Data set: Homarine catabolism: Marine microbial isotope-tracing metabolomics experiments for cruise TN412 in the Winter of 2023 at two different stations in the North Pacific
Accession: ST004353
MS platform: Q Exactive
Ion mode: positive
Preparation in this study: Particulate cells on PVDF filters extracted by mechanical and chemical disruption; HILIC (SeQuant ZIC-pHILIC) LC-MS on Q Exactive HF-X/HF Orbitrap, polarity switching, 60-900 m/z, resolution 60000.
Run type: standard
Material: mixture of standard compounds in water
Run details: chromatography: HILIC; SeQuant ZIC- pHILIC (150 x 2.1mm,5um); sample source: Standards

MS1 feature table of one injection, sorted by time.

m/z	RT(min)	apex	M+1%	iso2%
69.045	5.20	4.1e4	-	-
123.955	5.20	2.8e4	-	-
137.082	5.22	1.3e5	-	-
136.087	5.22	1.1e5	-	-
164.093	5.22	6.1e4	-	-
154.098	5.22	5.9e4	-	-
98.985	5.22	5.5e4	-	-
135.067	5.22	5.4e4	-	-
112.421	5.22	4.8e4	-	-
148.087	5.22	4.0e4	-	-
91.051	5.22	2.8e4	-	-
130.086	5.23	4.0e4	-	-
423.166	5.23	3.7e4	-	-
112.062	5.23	3.5e4	-	-
498.048	5.23	3.4e4	-	-
128.038	5.23	3.1e4	-	-
168.069	5.23	3.0e4	-	-
99.092	5.23	2.9e4	-	-
356.189	5.25	8.2e4	-	-
199.169	5.25	5.1e4	-	-
285.200	5.25	4.8e4	-	-
286.961	5.26	1.4e5	-	-
89.060	5.26	3.7e4	-	-
138.103	5.26	3.4e4	-	-
311.130	5.26	3.2e4	-	-
365.207	5.28	5.5e4	-	-
366.373	5.28	3.0e4	-	-
160.097	5.28	2.9e4	-	-
154.975	5.29	2.1e5	-	-
384.220	5.29	3.7e4	-	-
264.979	5.31	4.5e4	-	-
310.311	5.31	4.1e4	-	-
112.200	5.31	3.4e4	-	-
94.546	5.31	3.3e4	-	-
191.111	5.31	3.2e4	-	-
141.102	5.31	2.9e4	-	-
492.324	5.32	5.4e4	-	-
213.094	5.32	4.7e4	-	-
167.107	5.34	2.6e4	-	-
366.063	5.36	7.1e4	-	-
152.047	5.36	3.1e4	-	-
112.051	5.37	4.7e4	-	-
141.113	5.37	3.5e4	-	-
139.988	5.39	4.2e4	-	-
285.098	5.39	3.0e4	-	-
112.421	5.40	4.2e4	-	-
386.042	5.40	2.9e4	-	-
102.034	5.42	2.9e4	-	-
112.050	5.43	4.6e4	-	-
142.123	5.43	3.3e4	-	-
101.071	5.45	1.6e5	-	-
137.082	5.45	1.3e5	-	-
87.092	5.45	3.7e4	-	-
153.139	5.45	3.4e4	-	-
130.061	5.45	2.8e4	-	-
340.268	5.46	2.9e4	-	-
212.033	5.48	3.4e4	-	-
119.082	5.49	1.3e5	-	-
88.051	5.49	3.9e4	-	-
124.044	5.49	2.8e4	-	-
102.055	5.49	2.6e4	-	-
216.095	5.51	3.9e4	-	-
155.107	5.51	3.2e4	-	-
313.996	5.52	5.2e4	-	-
101.035	5.52	3.4e4	-	-
275.175	5.52	2.8e4	-	-
165.068	5.52	2.7e4	-	-
262.144	5.54	2.8e4	-	-
169.122	5.54	2.8e4	-	-
172.884	5.55	1.2e5	-	-
112.421	5.55	4.6e4	-	-
230.140	5.55	3.2e4	-	-
176.092	5.57	1.3e5	-	-
72.081	5.59	1.8e5	-	-
179.093	5.59	8.6e4	-	-
97.040	5.59	6.5e4	-	-
112.051	5.59	5.6e4	-	-
85.051	5.59	3.1e4	-	-
115.123	5.59	2.8e4	-	-
112.062	5.60	1.3e5	-	-
137.082	5.62	2.7e5	-	-
140.082	5.62	2.2e5	-	-
151.098	5.62	1.7e5	-	-
136.087	5.62	1.7e5	-	-
109.076	5.62	1.2e5	-	-
154.098	5.62	1.2e5	-	-
163.098	5.62	1.1e5	-	-
149.082	5.62	1.1e5	-	-
123.067	5.62	1.0e5	-	-
128.082	5.62	9.7e4	-	-
152.082	5.62	8.9e4	-	-
126.103	5.62	8.9e4	-	-
164.093	5.62	8.9e4	-	-
167.093	5.62	8.6e4	-	-
138.103	5.62	8.1e4	-	-
139.098	5.62	8.0e4	-	-
135.067	5.62	6.7e4	-	-
150.103	5.62	6.4e4	-	-
82.066	5.62	6.1e4	-	-
148.087	5.62	6.0e4	-	-
120.056	5.62	5.8e4	-	-
96.056	5.62	5.4e4	-	-
161.082	5.62	5.4e4	-	-
142.098	5.62	5.1e4	-	-
98.061	5.62	4.9e4	-	-
164.082	5.62	4.8e4	-	-
106.066	5.62	4.7e4	-	-
107.061	5.62	4.6e4	-	-
139.087	5.62	4.5e4	-	-
236.113	5.62	4.1e4	-	-
93.045	5.62	3.7e4	-	-
257.150	5.62	3.7e4	-	-
141.102	5.62	3.7e4	-	-
115.087	5.62	3.6e4	-	-
121.076	5.62	3.6e4	-	-
125.090	5.62	3.5e4	-	-
104.107	5.62	3.4e4	-	-
141.066	5.62	3.3e4	-	-
99.092	5.62	3.2e4	-	-
70.066	5.63	1.1e5	-	-
80.050	5.63	1.0e5	-	-
261.121	5.63	8.3e4	-	-
141.113	5.63	3.4e4	-	-
108.081	5.63	3.3e4	-	-
164.136	5.63	3.3e4	-	-
245.096	5.63	2.8e4	-	-
266.007	5.65	3.0e4	-	-
159.022	5.65	2.8e4	-	-
383.971	5.66	4.0e4	-	-
84.045	5.66	2.9e4	-	-
73.065	5.68	3.7e4	-	-
135.102	5.68	3.3e4	-	-
233.112	5.68	2.9e4	-	-
158.154	5.69	3.7e4	-	-
114.055	5.71	5.9e4	-	-
75.100	5.71	5.3e4	-	-
118.123	5.71	3.8e4	-	-
96.081	5.72	8.4e4	-	-
405.200	5.72	3.2e4	-	-
122.007	5.72	2.8e4	-	-
212.074	5.74	9.7e4	-	-
112.421	5.74	4.1e4	-	-
168.069	5.74	2.8e4	-	-
294.952	5.75	1.1e5	-	-
130.050	5.75	3.0e4	-	-
335.978	5.75	2.6e4	-	-
115.076	5.77	2.9e4	-	-
107.967	5.78	3.4e4	-	-
285.200	5.78	3.2e4	-	-
125.090	5.78	2.6e4	-	-
384.403	5.80	2.7e4	-	-
133.069	5.81	6.1e4	-	-
193.095	5.81	4.9e4	-	-
95.044	5.81	4.5e4	-	-
259.148	5.81	4.2e4	-	-
181.123	5.81	3.2e4	-	-
111.805	5.83	6.0e4	-	-
112.421	5.83	5.9e4	-	-
282.030	5.83	3.7e4	-	-
139.123	5.83	2.6e4	-	-
313.176	5.84	1.1e5	-	-
176.030	5.84	6.1e4	-	-
112.051	5.84	5.2e4	-	-
257.267	5.84	5.2e4	-	-
132.102	5.84	4.6e4	-	-
163.075	5.84	4.5e4	-	-
319.055	5.84	3.7e4	-	-
94.546	5.86	3.3e4	-	-
239.149	5.86	3.1e4	-	-
172.097	5.86	2.9e4	-	-
342.203	5.86	2.7e4	-	-
119.082	5.87	8.6e4	-	-
163.062	5.87	4.7e4	-	-
217.107	5.87	4.1e4	-	-
92.058	5.87	3.7e4	-	-
275.091	5.87	3.2e4	-	-
89.108	5.87	2.9e4	-	-
156.991	5.87	2.9e4	-	-
366.373	5.87	2.8e4	-	-
73.040	5.87	2.7e4	-	-
401.248	5.90	2.9e4	-	-
153.077	5.90	2.8e4	-	-
392.288	5.92	3.9e4	-	-
84.045	5.92	2.7e4	-	-
112.025	5.94	3.2e4	-	-
315.301	5.97	4.2e4	-	-
115.095	5.97	3.9e4	-	-
424.263	5.97	3.0e4	-	-
89.060	5.97	2.9e4	-	-
89.080	5.97	2.7e4	-	-
98.097	5.98	1.3e5	-	-
142.086	5.98	7.2e4	-	-
107.071	5.98	4.3e4	-	-
102.034	5.98	3.1e4	-	-
304.248	5.98	2.9e4	-	-
87.092	5.98	2.8e4	-	-
473.958	5.98	2.8e4	-	-
223.977	6.00	2.3e5	-	-
241.155	6.00	1.4e5	-	-
312.041	6.01	1.7e5	-	-
